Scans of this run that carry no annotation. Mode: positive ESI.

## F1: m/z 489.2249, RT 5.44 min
105.070   100; 111.044   4; 119.049   15; 121.064   4; 249.111   13; 369.169   6; 489.226   7

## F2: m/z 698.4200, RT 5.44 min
105.071   9; 137.094   6; 259.210   4; 277.216   80; 293.226   6; 294.241   100; 295.226   53; 311.223   5;
312.251   52; 387.192   8

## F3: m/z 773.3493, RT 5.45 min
105.070   66; 121.064   13; 249.113   14; 267.122   10; 369.167   23; 383.142   8; 387.181   66; 398.238   39;
425.126   6; 489.225   100

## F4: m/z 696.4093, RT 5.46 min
257.191   10; 275.198   33; 292.226   100; 292.248   5; 293.214   34; 310.162   5; 310.231   37; 310.243   35;
409.153   30; 410.165   14

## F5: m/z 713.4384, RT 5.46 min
275.190   9; 275.202   9; 291.199   11; 292.226   87; 293.211   10; 310.237   100; 387.165   22; 404.206   11;
409.156   21; 409.173   11

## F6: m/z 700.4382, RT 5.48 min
105.070   13; 121.063   6; 243.212   10; 261.225   7; 278.247   22; 279.233   26; 295.244   7; 296.258   100;
313.252   8; 387.182   14

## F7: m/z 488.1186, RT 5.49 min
98.975   9; 102.128   39; 105.071   21; 124.991   44; 185.009   24; 233.056   11; 248.010   12; 368.070   59;
425.126   18; 488.119   100

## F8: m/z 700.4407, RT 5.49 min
105.071   17; 121.065   3; 243.206   6; 261.222   12; 278.247   17; 279.232   32; 296.257   100; 314.268   7;
387.178   14; 665.386   4

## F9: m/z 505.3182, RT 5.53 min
109.065   19; 109.099   19; 145.098   21; 175.110   24; 334.248   41; 459.274   29; 469.343   39; 487.329   29;
488.298   20; 505.319   100

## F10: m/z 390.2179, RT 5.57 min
105.068   21; 107.049   18; 111.043   32; 133.065   23; 155.070   11; 155.083   11; 163.074   28; 173.080   42;
269.082   21; 373.192   100

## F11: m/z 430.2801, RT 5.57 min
102.135   26; 147.117   10; 159.115   4; 217.118   4; 259.168   100; 339.182   5

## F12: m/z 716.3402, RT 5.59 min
105.070   36; 121.062   8; 147.058   11; 163.070   9; 267.118   22; 330.166   62; 387.174   100; 387.192   26;
404.210   11

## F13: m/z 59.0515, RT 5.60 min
41.041   6; 42.011   17; 43.021   100; 59.055   7

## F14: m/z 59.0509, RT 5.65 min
41.041   4; 42.014   18; 43.021   100; 44.027   3; 53.004   5

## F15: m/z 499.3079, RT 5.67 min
111.082   16; 187.114   41; 195.072   83; 209.082   43; 213.126   65; 231.080   68; 245.124   93; 499.313   100

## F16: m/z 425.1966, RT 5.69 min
231.073   17; 248.080   17; 249.092   19; 259.069   8; 263.103   39; 276.075   8; 276.088   8; 291.102   60;
308.102   40; 323.128   100

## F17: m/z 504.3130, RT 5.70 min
105.072   20; 174.132   20; 334.233   28; 441.330   100; 451.292   93; 455.293   24; 458.334   94; 486.314   50;
487.249   17; 487.323   25

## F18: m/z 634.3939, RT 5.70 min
119.082   8; 177.089   17; 303.106   10; 303.162   100; 334.227   13; 339.193   7; 399.216   4; 634.388   23

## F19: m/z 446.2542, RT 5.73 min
69.073   5; 119.084   7; 121.067   46; 207.032   9; 269.162   40; 300.294   31; 383.223   12; 411.260   12;
429.293   100; 429.307   38

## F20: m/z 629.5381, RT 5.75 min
215.132   4; 256.262   16; 274.273   39; 275.269   5; 275.282   8; 318.299   100; 319.298   22

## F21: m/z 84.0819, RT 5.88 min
41.041   25; 42.037   100; 43.057   18; 57.935   4

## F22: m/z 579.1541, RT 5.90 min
274.087   10; 361.134   18; 385.131   16; 389.131   64; 389.145   8; 413.141   25; 479.180   12; 507.166   53;
535.155   13; 579.147   100

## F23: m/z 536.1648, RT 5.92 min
147.064   23; 221.082   19; 242.245   10; 281.049   100; 299.059   11; 326.969   14; 341.022   23; 415.029   13;
504.140   11; 536.164   36

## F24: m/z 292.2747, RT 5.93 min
88.077   17; 89.079   10; 90.082   7; 119.089   4; 124.087   4; 242.246   14; 243.250   7; 244.254   45;
275.201   6; 292.275   100

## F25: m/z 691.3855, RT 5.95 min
290.267   29; 291.271   15; 342.180   23; 485.074   16; 503.096   43; 526.303   28; 673.357   20; 673.386   19;
674.418   16; 691.382   100

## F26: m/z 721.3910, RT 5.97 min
120.084   10; 233.168   12; 261.157   10; 437.178   12; 443.231   8; 556.308   14; 608.297   9; 693.426   10;
703.347   12; 721.380   100

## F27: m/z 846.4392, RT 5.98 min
119.085   25; 135.080   7; 281.138   9; 415.209   100; 432.236   26

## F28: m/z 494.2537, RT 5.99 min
80.051   100; 119.086   49; 135.081   10; 281.140   3; 415.212   20

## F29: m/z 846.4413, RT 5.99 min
119.086   24; 135.080   9; 281.139   11; 295.119   3; 415.211   100; 432.238   24

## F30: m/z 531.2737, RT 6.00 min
91.055   3; 119.086   100; 133.065   13; 263.126   10; 531.268   18

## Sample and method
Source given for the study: unidentified soil organisms
MS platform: TripleTOF 5600
Material: soil
Method: positive mode, TripleTOF 5600
Project: Nitrogen deposition soil samples
Tags: untargeted soil metabolomics
MassIVE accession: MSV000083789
